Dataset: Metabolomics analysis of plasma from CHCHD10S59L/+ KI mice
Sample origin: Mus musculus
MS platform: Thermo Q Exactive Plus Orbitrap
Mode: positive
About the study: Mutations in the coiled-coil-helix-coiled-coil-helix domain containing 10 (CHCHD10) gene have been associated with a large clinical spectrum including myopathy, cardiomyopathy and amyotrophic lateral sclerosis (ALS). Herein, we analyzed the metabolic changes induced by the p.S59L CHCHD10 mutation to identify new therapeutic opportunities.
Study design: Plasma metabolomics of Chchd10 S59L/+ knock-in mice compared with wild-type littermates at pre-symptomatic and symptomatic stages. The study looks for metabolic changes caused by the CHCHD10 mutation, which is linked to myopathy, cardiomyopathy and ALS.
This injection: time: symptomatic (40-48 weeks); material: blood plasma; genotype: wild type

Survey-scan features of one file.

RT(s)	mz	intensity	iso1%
111	444.058	2.1e6	-
111	179.041	1.2e6	-
111	90.056	6.8e5	-
112	115.051	1.7e6	5
112	133.061	8.6e5	-
112	195.077	4.5e5	-
112	395.049	4.2e5	-
112	269.096	5.5e5	17
112	501.056	1.1e6	-
112	449.216	9.0e5	-
112	285.048	9.0e5	-
112	442.061	7.7e5	-
112	495.064	4.0e5	-
112	451.213	2.7e5	-
112	499.059	1.5e6	-
112	519.490	3.4e5	40
113	205.134	4.1e5	-
113	93.045	2.5e5	-
114	714.068	2.5e5	-
114	61.028	3.2e5	-
114	448.052	1.5e6	-
114	221.101	4.0e5	-
114	719.061	3.4e5	-
114	713.070	1.6e6	-
114	336.054	1.5e6	-
114	711.073	1.5e6	15
114	715.067	1.3e6	11
114	497.061	1.2e6	-
114	342.045	9.8e5	-
114	391.055	8.5e5	-
114	393.052	8.0e5	-
114	709.076	7.1e5	-
114	450.049	6.4e5	-
114	283.051	5.7e5	-
114	503.053	5.5e5	-
114	287.045	5.4e5	-
114	181.038	4.2e5	-
114	389.058	4.1e5	-
114	552.061	2.8e5	-
115	500.305	3.4e5	28
115	309.112	2.5e5	-
116	464.284	8.5e5	29
116	482.295	3.4e5	-
116	421.273	3.2e5	22
116	133.086	2.4e5	-
116	62.038	1.2e6	-
116	230.139	7.9e5	-
116	436.284	4.0e5	-
116	89.060	3.1e5	-
116	167.107	2.4e5	-
116	173.067	1.8e6	6
116	434.268	1.3e6	23
116	130.062	1.1e6	-
116	438.299	9.1e5	23
116	417.241	4.1e5	26
116	87.056	3.7e5	-
116	113.035	3.7e5	-
116	98.985	3.2e5	-
116	62.044	1.9e6	-
116	393.241	1.3e6	20
116	102.067	1.2e6	-
116	138.055	4.9e5	-
116	169.036	3.2e5	-
117	133.076	3.4e5	-
117	462.299	3.2e5	-
117	112.051	2.9e5	-
117	461.134	2.7e5	-
117	223.053	1.7e6	11
117	185.165	1.6e6	11
117	471.198	1.0e6	19
117	402.133	9.6e5	22
117	228.171	8.4e5	16
117	205.042	7.7e5	-
117	168.139	6.5e5	-
117	209.118	5.8e5	-
117	177.047	5.4e5	18
117	173.129	4.9e5	-
117	126.092	3.5e5	-
117	309.218	3.4e5	-
117	305.260	3.1e5	-
117	164.038	3.0e5	-
117	373.235	2.8e5	-
117	253.094	2.8e5	-
117	332.172	2.8e5	-
117	207.039	2.8e5	-
117	275.197	2.7e5	-
117	343.116	2.6e5	-
117	163.031	2.5e5	-
117	323.234	6.4e5	23
117	319.203	5.4e5	-
117	313.213	4.0e5	-
117	395.240	3.1e5	-
117	305.158	1.4e6	-
117	340.261	5.8e5	-
118	327.229	2.9e5	-
118	259.166	2.0e6	13
118	357.240	7.6e5	-
118	326.234	4.1e5	-
118	328.234	3.9e5	-
118	321.218	3.1e5	-
118	263.103	2.8e5	-
118	339.229	7.5e5	-
118	255.098	8.5e5	-
118	246.134	7.9e5	-
118	362.255	6.1e5	25
118	456.308	2.7e5	-
118	323.198	2.5e5	-
119	332.332	4.3e5	-
119	370.308	4.0e5	-
119	390.204	2.9e5	-
119	231.171	1.4e6	-
119	431.099	2.8e5	-
119	291.192	6.4e5	-
119	214.145	4.6e5	-
119	186.113	3.0e5	-
120	283.283	1.7e6	8
120	280.264	1.6e6	18
120	311.234	1.0e6	16
120	142.123	8.4e5	-
120	124.113	7.4e5	-
120	369.353	7.1e5	31
120	485.291	6.9e5	46
120	337.261	6.2e5	-
120	209.056	5.6e5	-
120	284.296	5.4e5	-
120	294.244	5.2e5	-
120	530.349	4.2e5	35
120	298.275	4.1e5	-
120	153.091	4.0e5	-
120	308.223	3.7e5	-
120	104.108	3.7e5	-
120	341.245	3.6e5	-
120	375.323	3.6e5	-
120	310.239	3.4e5	-
120	263.238	2.7e5	-
120	338.343	2.7e5	-
120	341.317	2.7e5	-
120	502.318	2.6e5	-
120	279.233	2.5e5	-
120	245.078	4.8e5	-
120	291.244	5.2e5	-
120	224.140	2.4e5	-
121	173.137	8.6e5	-
121	153.041	5.8e5	-
121	247.014	3.6e5	-
121	264.040	2.6e5	-
121	171.126	4.1e5	-
121	655.500	3.8e5	-
121	173.118	1.0e6	14
121	118.066	7.3e5	-
121	336.229	6.2e5	22
121	279.138	5.8e5	-
121	110.105	5.7e5	-
121	233.150	4.2e5	-
121	240.171	3.2e5	-
121	538.282	3.0e5	-
121	93.071	2.9e5	-
121	216.161	2.8e5	-
121	91.055	2.6e5	-
122	236.084	1.0e6	-
122	227.103	2.9e5	-
122	359.217	2.7e5	-
122	119.086	1.6e6	-
122	227.176	8.1e5	22
122	110.097	3.2e5	-
122	245.150	2.5e5	-
122	67.055	6.3e5	-
122	200.184	3.7e5	-
122	238.081	3.6e5	-
122	223.989	3.5e5	-
122	483.378	3.3e5	-
122	272.209	2.9e5	-
122	498.290	1.3e6	-
122	156.110	4.2e5	-
122	138.100	4.1e5	-
122	111.081	3.9e5	-
122	433.128	3.5e5	-
122	120.089	2.8e5	-
122	462.269	2.8e5	41
123	533.327	1.5e6	36
123	163.076	6.0e5	-
123	143.082	5.9e5	-
123	517.304	2.6e5	-
123	194.115	1.8e6	8
123	427.304	1.2e6	-
123	215.153	8.8e5	-
123	466.308	2.6e5	-
123	119.086	1.7e6	-
123	91.055	3.4e5	-
123	270.121	3.2e5	-
123	162.092	3.0e5	-
124	83.061	2.1e6	-
124	88.076	1.5e6	-
124	126.128	1.1e6	-
124	368.275	1.1e6	14
124	345.201	2.7e5	-
124	304.301	1.6e6	28
124	236.138	1.4e6	-
124	449.286	9.3e5	-
124	516.301	8.7e5	-
124	217.192	4.0e5	-
124	467.297	3.9e5	-
124	252.160	3.8e5	-
124	259.130	9.3e5	-
124	177.091	6.1e5	-
124	272.161	4.5e5	-
124	499.293	3.3e5	-
124	153.139	3.1e5	-
124	255.151	2.8e5	-
124	152.107	6.7e5	-
124	428.308	3.8e5	-
124	573.360	2.7e5	-
125	296.259	2.0e6	-
125	188.129	1.2e6	-
125	311.234	9.3e5	-
125	124.113	6.8e5	-
125	107.086	5.6e5	-
125	125.097	4.8e5	-
125	294.244	4.1e5	-
125	135.081	4.1e5	-
125	324.265	3.7e5	-
125	104.108	3.4e5	-
125	160.134	3.2e5	-
125	530.349	2.7e5	-
125	310.239	2.5e5	-
125	212.129	5.4e5	-
125	133.086	2.8e5	-
126	326.379	1.3e6	22
126	129.066	8.5e5	-
126	142.087	3.4e5	-
126	171.090	2.5e5	-
126	160.097	1.2e6	-
126	240.153	7.7e5	-
126	435.396	3.5e5	-
126	256.176	9.0e5	12
126	286.221	3.6e5	-
126	284.208	6.3e5	-
126	471.269	2.4e5	-
127	119.086	1.0e6	-
127	311.234	9.0e5	-
127	326.253	8.8e5	-
127	370.308	4.2e5	-
127	277.228	3.8e5	-
127	485.291	3.0e5	-
127	347.198	2.8e5	-
127	285.218	2.0e6	-
127	251.067	6.5e5	-
127	168.066	3.6e5	-
128	301.177	1.6e6	16
128	204.069	6.8e5	-
128	265.101	5.2e5	-
128	216.124	4.8e5	-
128	150.055	4.4e5	-
128	346.235	2.9e5	-
128	225.160	4.0e5	-
128	531.311	2.9e5	41
128	187.145	2.4e5	-
128	151.097	3.9e5	-
128	595.374	3.2e5	74
129	153.091	3.3e5	-
129	115.051	6.1e5	-
129	299.197	3.8e5	30
129	514.285	3.8e5	34
129	417.258	3.8e5	27
129	261.182	3.1e5	-
129	286.185	3.1e5	-
129	266.114	1.9e6	17
129	159.102	5.0e5	-
130	442.293	8.8e5	27
130	198.110	4.6e5	-
130	291.065	3.0e5	-
131	177.132	5.8e5	-
131	283.166	2.6e5	-
131	151.062	4.7e5	-
131	251.122	2.5e5	-
132	102.128	2.5e5	-
132	377.227	3.6e5	27
132	100.040	4.5e5	-
132	270.182	2.8e5	-
133	108.045	1.9e6	7
133	174.055	8.0e5	-
133	484.318	3.5e5	32
133	177.066	1.3e6	11
133	219.077	9.4e5	14
133	356.255	2.8e5	-
134	123.081	6.4e5	11
134	505.391	3.7e5	58
135	95.086	1.2e6	-
135	207.150	7.8e5	16
135	377.207	7.3e5	24
135	412.261	3.1e5	-
135	166.087	7.3e5	-
135	112.113	6.5e5	-
135	378.165	6.3e5	28
135	254.187	4.1e5	-
135	358.215	4.2e5	-
135	377.218	3.3e5	-
135	416.148	3.0e5	-
136	109.032	3.9e5	-
136	268.105	2.7e5	-
136	130.160	4.4e5	-
136	183.113	1.9e6	10
136	357.213	1.7e6	-
136	403.366	9.4e5	27
136	417.381	5.9e5	23
136	385.355	5.3e5	23
136	185.165	4.4e5	-
136	402.271	4.1e5	21
136	105.071	3.1e5	-
136	240.132	3.0e5	-
137	244.166	2.7e5	-
137	417.222	7.7e5	-
137	196.134	3.6e5	-
138	88.076	1.7e6	-
138	304.301	3.7e5	24
138	133.102	3.1e5	-
138	243.123	2.5e5	-
138	431.238	9.1e5	-
138	368.426	6.1e5	31
138	287.197	6.1e5	16
138	391.206	4.6e5	-
138	151.112	2.9e5	-
139	259.166	9.4e5	13
139	168.139	3.1e5	-
139	230.139	6.7e5	-
139	429.222	1.8e6	-
139	200.238	5.4e5	-
139	264.121	3.2e5	-
139	271.202	1.3e6	-
140	430.225	5.0e5	-
140	106.087	1.9e6	8
141	617.889	3.1e5	-
141	399.371	3.4e5	-
141	283.176	1.7e6	14
141	300.203	1.2e6	-
141	283.112	7.6e5	-
141	149.101	6.8e5	-
141	398.102	6.4e5	-
141	601.327	3.9e5	37
141	430.128	3.4e5	-
141	129.070	3.3e5	-
141	263.213	3.1e5	-
141	639.189	4.4e5	33
141	293.098	2.5e5	-
141	437.233	2.4e5	-
142	74.097	1.4e6	-
142	438.094	1.4e6	19
142	430.366	5.8e5	-
142	454.068	4.6e5	-
142	529.348	3.2e5	-
142	226.115	3.0e5	-
142	228.124	3.0e5	-
142	138.011	2.6e5	-
142	189.047	1.7e6	-
142	468.228	7.2e5	-
142	165.047	7.2e5	-
142	219.077	6.3e5	-
142	115.054	5.5e5	-
142	151.031	5.2e5	-
142	141.010	5.0e5	-
142	617.387	3.2e5	-
142	184.097	2.6e5	-
142	237.088	8.8e5	-
142	160.076	4.9e5	-
142	138.995	4.2e5	-
142	230.248	4.0e5	-
142	116.062	3.1e5	-
142	516.363	2.9e5	41
143	245.150	1.9e6	22
143	88.076	1.6e6	-
143	165.011	1.4e6	11
143	99.118	4.5e5	-
143	326.136	3.8e5	-
143	382.106	2.5e5	-
143	287.161	2.5e5	-
143	208.071	1.1e6	-
143	377.218	1.0e6	-
143	528.345	9.9e5	-
143	165.028	6.3e5	-
143	71.086	7.5e5	-
143	264.109	7.1e5	13
143	423.432	3.5e5	-
143	153.070	3.4e5	-
143	249.088	2.8e5	-
143	177.047	2.4e5	-
143	163.031	1.8e6	-
143	363.211	7.1e5	35
143	314.197	5.7e5	-
143	191.044	5.5e5	-
143	128.062	4.2e5	-
143	138.092	4.1e5	-
143	415.203	3.6e5	-
144	166.042	1.5e6	-
144	166.073	1.1e6	-
144	419.112	9.7e5	20
144	85.102	7.0e5	-
144	257.114	6.9e5	-
144	168.039	5.7e5	-
144	228.088	5.6e5	-
144	167.008	4.3e5	-
